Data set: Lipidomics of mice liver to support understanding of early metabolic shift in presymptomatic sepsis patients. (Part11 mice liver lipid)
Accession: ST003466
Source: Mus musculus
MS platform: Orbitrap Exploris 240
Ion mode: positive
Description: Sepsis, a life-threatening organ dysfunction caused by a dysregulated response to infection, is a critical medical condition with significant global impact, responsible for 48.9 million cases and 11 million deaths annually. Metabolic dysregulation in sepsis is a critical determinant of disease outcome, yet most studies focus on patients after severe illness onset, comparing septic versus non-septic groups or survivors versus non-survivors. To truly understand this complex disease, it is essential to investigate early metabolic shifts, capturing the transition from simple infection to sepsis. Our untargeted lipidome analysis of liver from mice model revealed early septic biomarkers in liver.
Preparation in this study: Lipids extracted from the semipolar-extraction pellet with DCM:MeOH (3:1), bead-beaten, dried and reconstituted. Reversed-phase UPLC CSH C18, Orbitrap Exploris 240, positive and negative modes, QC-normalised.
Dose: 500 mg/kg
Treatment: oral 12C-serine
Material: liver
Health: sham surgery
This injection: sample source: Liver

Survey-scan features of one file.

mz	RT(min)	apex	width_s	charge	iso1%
440.358	1.06	3.9e5	5	-	-
521.657	1.06	3.5e5	4	3	74
248.059	1.07	2.4e6	3	-	-
227.022	1.07	2.3e6	3	-	-
542.322	1.07	2.2e6	3	1	42
406.139	1.07	1.7e6	3	1	33
207.033	1.07	1.5e6	3	-	-
282.051	1.07	1.4e6	3	-	-
283.048	1.07	1.2e6	3	-	-
420.154	1.07	9.9e5	4	-	-
341.109	1.07	9.8e5	3	-	-
203.086	1.07	9.7e5	5	-	-
227.040	1.07	8.5e5	3	-	-
542.426	1.07	6.4e5	4	-	-
322.078	1.07	5.9e5	3	-	-
549.045	1.07	5.7e5	3	1	49
250.038	1.07	5.5e5	3	-	-
229.001	1.07	4.2e5	3	-	-
438.165	1.07	4.1e5	4	-	-
227.450	1.07	3.5e5	5	-	-
360.363	1.07	3.2e5	36	-	-
570.356	1.08	2.6e6	3	1	44
448.185	1.08	1.6e6	4	1	35
226.042	1.08	1.1e6	3	-	-
448.342	1.08	1.0e6	3	-	-
604.293	1.08	7.9e5	4	1	24
283.030	1.08	6.5e5	4	-	-
396.332	1.08	5.9e5	5	-	-
393.106	1.08	5.8e5	3	-	-
558.296	1.08	5.2e5	3	-	-
524.275	1.09	6.6e5	2	-	-
498.400	1.09	5.3e5	4	-	-
361.274	1.09	4.9e5	3	-	-
228.021	1.09	3.0e5	2	-	-
564.297	1.09	2.8e5	3	-	-
452.277	1.10	9.4e5	3	-	-
335.279	1.10	5.0e5	3	-	-
424.342	1.11	2.2e6	3	1	28
454.374	1.11	4.4e5	4	-	-
478.293	1.12	3.3e6	3	1	27
410.348	1.12	4.3e5	4	-	-
528.309	1.12	4.2e5	3	-	-
291.253	1.13	3.1e5	3	-	-
482.324	1.15	8.2e5	4	1	25
295.227	1.15	2.9e5	3	-	-
431.068	1.16	3.2e5	5	1	42
418.353	1.16	3.0e5	5	1	25
471.060	1.16	2.7e5	6	1	44
508.340	1.22	4.2e5	4	1	26
282.279	1.23	1.6e6	4	1	22
300.290	1.23	1.2e6	3	1	18
504.309	1.23	4.2e5	4	1	37
521.118	1.23	3.0e5	4	1	50
584.187	1.23	2.7e5	4	1	53
414.322	1.26	3.4e5	4	1	22
284.331	1.27	5.7e5	4	1	20
282.905	1.27	3.5e5	17	1	7
370.295	1.31	5.9e5	5	1	26
572.371	1.31	4.6e5	5	1	28
400.343	1.32	4.3e5	4	-	-
544.338	1.33	1.0e6	3	1	25
482.137	1.33	3.8e5	4	-	-
534.295	1.34	3.4e6	3	1	23
1015.630	1.34	3.0e6	3	1	50
580.292	1.34	1.7e6	3	1	28
606.295	1.34	1.2e6	3	1	29
478.329	1.34	8.4e5	3	1	43
650.264	1.34	7.3e5	3	-	-
317.247	1.34	6.8e5	4	1	33
442.368	1.34	6.6e5	3	1	30
515.313	1.34	5.8e5	3	2	54
684.274	1.34	4.9e5	3	-	-
580.360	1.34	4.2e5	5	-	-
285.221	1.34	3.8e5	3	-	-
616.288	1.34	3.5e5	3	-	-
716.267	1.34	3.2e5	4	-	-
302.305	1.34	3.1e5	5	-	-
710.251	1.34	3.0e5	3	-	-
648.279	1.34	2.9e5	4	-	-
664.246	1.34	2.9e5	3	-	-
602.274	1.35	4.1e5	5	-	-
357.240	1.35	3.7e5	5	-	-
482.405	1.35	3.5e5	5	-	-
632.253	1.35	3.3e5	3	-	-
586.309	1.35	3.2e5	4	-	-
371.241	1.35	2.8e5	5	-	-
594.376	1.36	4.1e5	4	-	-
556.442	1.36	2.7e5	5	-	-
449.079	1.37	2.2e6	3	-	-
431.068	1.37	1.3e6	3	-	-
309.242	1.37	2.7e5	5	-	-
426.358	1.38	1.6e6	3	-	-
341.109	1.40	1.1e6	5	-	-
203.086	1.42	3.8e6	4	-	-
207.033	1.42	3.2e6	4	-	-
494.173	1.42	2.9e6	5	1	40
226.042	1.42	2.4e6	3	-	-
241.074	1.42	2.0e6	3	-	-
462.146	1.42	1.8e6	3	-	-
525.203	1.42	1.6e6	5	-	-
250.038	1.42	1.5e6	3	-	-
227.040	1.42	1.4e6	4	-	-
229.001	1.42	1.2e6	3	-	-
227.449	1.42	1.1e6	3	-	-
249.058	1.42	7.9e5	3	-	-
604.363	1.43	3.2e6	4	1	39
449.114	1.43	2.7e6	5	-	-
531.274	1.43	1.9e6	4	-	-
283.030	1.43	1.6e6	3	-	-
375.096	1.43	1.6e6	4	-	-
524.362	1.43	1.3e6	5	-	-
506.172	1.43	1.3e6	3	-	-
552.195	1.43	1.0e6	5	-	-
623.064	1.43	9.7e5	4	-	-
322.077	1.43	9.7e5	4	-	-
256.300	1.43	9.0e5	3	-	-
476.275	1.43	5.1e5	5	-	-
489.107	1.44	5.7e5	5	-	-
487.352	1.47	4.8e5	3	-	-
424.363	1.47	2.7e5	3	-	-
502.290	1.48	5.7e5	3	1	27
518.256	1.48	3.0e5	3	-	-
368.352	1.49	6.9e5	3	1	20
387.205	1.50	3.1e5	3	-	-
523.097	1.51	3.5e6	3	1	48
540.124	1.51	2.7e6	3	1	45
505.087	1.51	1.2e6	4	1	48
548.371	1.51	9.2e5	4	1	28
431.068	1.51	4.5e5	4	1	34
561.053	1.51	3.5e5	3	-	-
568.155	1.53	1.7e6	3	1	45
545.079	1.53	3.1e5	4	1	43
412.379	1.55	4.0e5	3	1	23
350.892	1.55	2.6e5	30	-	-
355.070	1.56	3.8e6	3	1	29
373.081	1.56	8.9e5	3	1	30
637.305	1.56	3.2e5	3	1	50
654.332	1.57	1.1e6	3	1	38
710.395	1.57	4.5e5	4	1	52
682.364	1.57	3.8e5	4	1	36
595.137	1.57	3.2e5	3	1	62
510.356	1.59	1.6e6	5	1	26
259.206	1.64	4.2e5	4	1	21
282.905	1.68	3.5e5	29	-	-
219.174	1.69	2.8e5	8	-	-
214.918	1.70	3.5e5	30	-	-
523.097	1.71	1.4e6	6	1	46
505.087	1.71	1.3e6	4	1	48
540.124	1.71	1.2e6	4	1	49
568.155	1.71	9.7e5	5	1	42
429.089	1.71	3.9e5	7	1	33
561.053	1.71	2.7e5	5	1	37
650.439	1.73	6.3e5	8	1	37
630.173	1.73	2.7e5	4	1	63
382.368	1.81	1.0e6	4	1	26
521.118	1.81	3.9e5	4	1	42
373.081	1.81	3.8e5	4	1	25
358.368	1.81	3.3e5	4	1	28
300.290	1.82	4.3e5	3	1	20
523.097	1.87	2.9e6	3	1	49
568.155	1.87	1.1e6	4	1	50
540.124	1.87	8.3e5	4	1	42
561.053	1.87	2.9e5	3	-	-
505.087	1.88	6.4e5	5	1	45
300.145	1.88	3.2e5	30	-	-
546.353	1.90	1.9e6	4	1	30
608.323	1.90	8.0e5	4	1	21
662.322	1.91	1.2e6	3	1	34
427.303	1.91	7.4e5	3	1	26
634.327	1.91	3.7e5	3	1	39
562.327	1.91	3.7e5	4	1	31
450.379	1.91	3.4e5	3	-	-
387.310	1.91	2.6e5	4	-	-
454.389	1.92	3.8e5	4	1	30
550.387	1.97	2.0e6	5	-	-
523.097	1.97	1.9e6	3	-	-
269.226	1.97	1.5e6	3	-	-
286.229	1.97	1.1e6	3	-	-
227.022	1.99	3.3e6	5	-	-
298.347	1.99	1.4e6	3	-	-
248.059	2.00	4.0e6	3	-	-
503.108	2.00	3.6e6	5	-	-
268.979	2.00	3.3e6	3	-	-
504.109	2.00	2.6e6	5	-	-
267.000	2.00	2.1e6	5	-	-
570.190	2.00	2.0e6	5	-	-
429.089	2.00	1.9e6	5	-	-
504.306	2.00	1.4e6	3	-	-
225.061	2.01	3.8e6	5	-	-
569.192	2.01	3.1e6	5	-	-
581.189	2.01	2.9e6	5	-	-
301.059	2.01	2.3e6	7	-	-
580.192	2.01	1.9e6	5	-	-
227.450	2.01	1.9e6	5	-	-
626.215	2.01	1.6e6	5	-	-
388.394	2.01	1.3e6	6	-	-
300.061	2.01	1.3e6	5	-	-
284.331	2.04	2.9e6	3	-	-
508.340	2.08	6.8e5	3	-	-
541.123	2.08	6.2e5	3	-	-
614.143	2.09	1.9e6	7	1	48
523.097	2.09	1.1e6	5	1	52
597.116	2.09	1.1e6	3	1	39
568.157	2.09	5.9e5	3	1	45
542.122	2.09	3.8e5	3	-	-
642.174	2.09	2.8e5	5	-	-
742.637	2.14	1.6e6	6	-	-
401.247	2.15	4.3e5	5	1	29
480.157	2.15	3.9e5	11	-	-
567.177	2.15	2.8e5	6	-	-
415.237	2.16	4.0e6	5	1	24
685.577	2.16	2.7e6	4	-	-
707.503	2.16	2.3e6	5	1	44
690.533	2.16	2.0e6	5	-	-
685.520	2.16	1.3e6	4	1	26
313.274	2.16	1.3e6	4	1	19
331.284	2.16	1.3e6	3	1	16
713.511	2.16	1.2e6	3	1	35
735.485	2.16	7.9e5	4	1	48
683.544	2.16	7.7e5	3	-	-
797.475	2.16	7.1e5	5	1	49
515.396	2.16	5.1e5	3	-	-
769.472	2.16	4.9e5	3	1	47
371.240	2.16	4.5e5	6	-	-
729.536	2.16	4.4e5	3	1	43
399.259	2.16	4.1e5	5	1	35
369.240	2.16	4.0e5	5	-	-
762.505	2.16	3.8e5	3	1	51
714.472	2.16	3.7e5	4	1	28
712.590	2.16	3.3e5	5	-	-
791.454	2.16	3.0e5	5	1	49
545.194	2.16	3.0e5	5	-	-
815.477	2.16	2.8e5	4	-	-
447.100	2.17	1.6e6	4	1	39
483.226	2.17	1.2e6	6	1	21
538.387	2.17	7.2e5	5	1	37
499.189	2.17	7.0e5	5	1	18
429.089	2.17	6.4e5	5	1	43
690.473	2.17	6.2e5	5	1	33
373.081	2.17	5.2e5	4	1	25
706.507	2.17	4.0e5	5	-	-
496.339	2.17	3.4e5	6	1	27
241.074	2.17	3.2e5	3	-	-
819.457	2.17	3.1e5	5	1	42
875.472	2.17	3.1e5	5	1	55
236.168	2.18	2.8e5	7	-	-
437.218	2.18	2.8e5	5	-	-
714.605	2.20	2.5e6	6	-	-
743.640	2.20	6.5e5	6	1	30
728.623	2.20	5.4e5	6	1	46
597.116	2.21	9.7e5	5	1	56
741.640	2.21	4.0e5	6	-	-
617.142	2.21	2.9e5	4	1	52
408.308	2.22	4.1e5	4	-	-
448.185	2.23	2.2e6	3	1	31
476.217	2.23	2.2e6	4	1	47
431.384	2.23	9.8e5	4	1	30
505.087	2.23	6.9e5	5	-	-
375.095	2.23	6.9e5	3	1	22
228.196	2.23	6.7e5	5	1	10
431.159	2.23	4.2e5	3	1	40
445.400	2.23	4.0e5	3	1	36
490.232	2.23	3.8e5	3	1	26
459.416	2.24	5.8e5	4	1	25
506.087	2.24	3.8e5	4	-	-
690.141	2.26	1.6e6	4	1	65
718.172	2.26	8.0e5	5	1	66
545.079	2.26	4.3e5	5	1	38
582.172	2.26	3.0e5	5	-	-
540.124	2.27	3.5e6	5	1	44
523.097	2.27	2.6e6	5	1	43
568.155	2.27	1.7e6	5	1	49
561.053	2.27	4.4e5	5	1	50
732.188	2.27	2.6e5	4	1	67
538.387	2.30	8.7e5	6	1	33
445.120	2.32	9.9e5	5	1	40
494.173	2.32	4.2e5	4	1	36
725.278	2.33	4.0e5	4	1	61
623.063	2.34	4.6e5	5	1	50
519.139	2.35	2.8e6	5	1	50
480.157	2.35	1.7e6	4	1	39
463.131	2.35	1.7e6	4	1	38
547.083	2.35	9.7e5	4	1	41
424.415	2.35	4.8e5	4	1	24
704.193	2.36	1.1e6	4	1	61
579.106	2.38	4.9e5	6	1	52
597.116	2.39	9.6e5	5	1	62
690.141	2.40	1.4e6	4	1	55
718.172	2.40	5.6e5	3	1	63
643.414	2.40	5.1e5	7	1	39
447.099	2.41	3.0e6	4	1	37
357.049	2.41	3.5e5	5	1	34
559.131	2.42	1.6e6	4	1	50
297.082	2.42	1.2e6	5	-	-
575.105	2.42	1.1e6	4	1	50
596.223	2.42	1.1e6	5	1	55
299.062	2.42	7.4e5	5	-	-
431.384	2.42	4.9e5	4	1	24
459.416	2.42	4.0e5	4	1	35
228.196	2.42	3.5e5	5	1	13
610.239	2.42	2.8e5	4	1	42
704.193	2.49	5.4e5	5	1	60
282.905	2.54	3.3e5	39	-	-
614.143	2.55	1.1e6	5	1	54
597.116	2.55	7.9e5	4	1	50
642.174	2.55	2.9e5	5	1	47
469.081	2.59	3.4e6	4	1	39
447.099	2.59	3.3e6	4	1	38
429.089	2.59	1.9e6	4	1	37
464.126	2.59	1.8e6	4	1	37
485.055	2.59	1.0e6	4	1	38
547.402	2.59	3.2e5	5	1	41
519.139	2.64	7.4e5	5	1	45
410.399	2.64	5.0e5	5	1	30
627.419	2.65	8.0e5	5	1	42
482.422	2.76	5.3e5	5	1	34
552.403	2.78	1.1e6	6	1	36
575.106	2.78	2.9e5	5	1	45
582.208	2.79	7.9e5	5	1	54
559.131	2.79	3.8e5	5	1	46
520.140	2.79	3.5e5	5	-	-
614.142	2.84	4.5e5	4	1	60
655.206	2.90	2.3e6	7	-	-
673.241	2.91	3.7e6	6	-	-
227.022	2.91	2.8e6	5	-	-
207.033	2.91	2.5e6	5	-	-
632.236	2.91	1.7e6	4	-	-
227.451	2.92	3.4e6	4	-	-
248.059	2.92	1.9e6	6	-	-
686.256	2.93	3.9e6	6	-	-
375.095	2.93	2.9e6	3	-	-
636.149	2.95	2.7e6	6	-	-
766.158	3.00	3.5e5	3	-	-
642.174	3.01	1.0e6	4	1	44
443.268	3.01	7.2e5	2	-	-
579.105	3.01	6.5e5	4	-	-
515.329	3.01	4.4e5	3	-	-
282.905	3.01	3.9e5	7	-	-
371.240	3.02	4.3e5	4	-	-
580.106	3.02	4.2e5	3	-	-
214.918	3.02	3.8e5	7	-	-
614.142	3.03	3.9e6	5	1	52
588.418	3.03	5.9e5	3	-	-
597.116	3.03	3.8e5	4	-	-
704.192	3.03	2.8e5	3	1	66
288.922	3.06	2.6e5	7	-	-
671.135	3.08	1.0e6	4	1	58
778.212	3.08	3.3e5	5	1	58
688.161	3.09	1.3e6	7	1	61
653.124	3.09	3.5e5	5	1	53
319.263	3.10	6.8e5	4	1	25
764.159	3.12	1.3e6	4	1	63
401.342	3.12	2.9e5	3	-	-
370.368	3.12	2.9e5	3	-	-
848.516	3.12	2.7e5	8	1	62
501.227	3.12	2.7e5	5	1	31
729.121	3.12	2.7e5	3	-	-
746.595	3.13	1.5e6	5	-	-
770.535	3.13	4.8e5	4	1	52
427.290	3.13	4.4e5	5	1	33
429.279	3.13	4.3e5	6	1	40
527.220	3.13	4.2e5	6	-	-
443.268	3.14	3.4e6	6	1	25
741.640	3.14	2.9e6	4	-	-
739.606	3.14	2.5e6	3	1	47
763.565	3.14	2.1e6	5	1	43
769.574	3.14	2.0e6	3	1	45
359.316	3.14	1.5e6	4	1	24
341.305	3.14	1.3e6	4	1	24
741.582	3.14	1.3e6	4	1	48
791.548	3.14	8.9e5	4	1	46
557.443	3.14	7.6e5	3	2	69
818.565	3.14	5.6e5	3	-	-
785.598	3.14	4.9e5	3	1	62
762.569	3.14	4.0e5	5	-	-
825.534	3.14	3.8e5	3	-	-
768.578	3.14	3.5e5	3	-	-
785.548	3.14	3.5e5	3	1	53
931.535	3.14	3.5e5	4	-	-
331.248	3.14	3.3e5	5	-	-
376.342	3.14	3.1e5	4	-	-
768.652	3.14	2.6e5	4	-	-
511.256	3.15	1.3e6	6	1	23
397.272	3.15	7.7e5	4	1	23
371.241	3.15	6.7e5	6	1	26
853.538	3.15	6.1e5	5	1	55
464.162	3.15	3.6e5	5	1	45
236.168	3.15	3.3e5	6	-	-
875.520	3.15	3.3e5	5	1	64
654.332	3.15	2.8e5	5	-	-
447.099	3.16	1.1e6	3	1	42
690.139	3.16	6.6e5	3	1	59
373.081	3.16	4.6e5	4	1	25
357.049	3.16	4.5e5	4	1	31
780.518	3.16	3.2e5	5	-	-
770.668	3.17	3.1e6	3	1	47
798.699	3.17	1.6e6	7	1	46
769.671	3.17	5.9e5	3	-	-
784.684	3.17	5.3e5	5	1	48
797.702	3.17	3.5e5	5	-	-
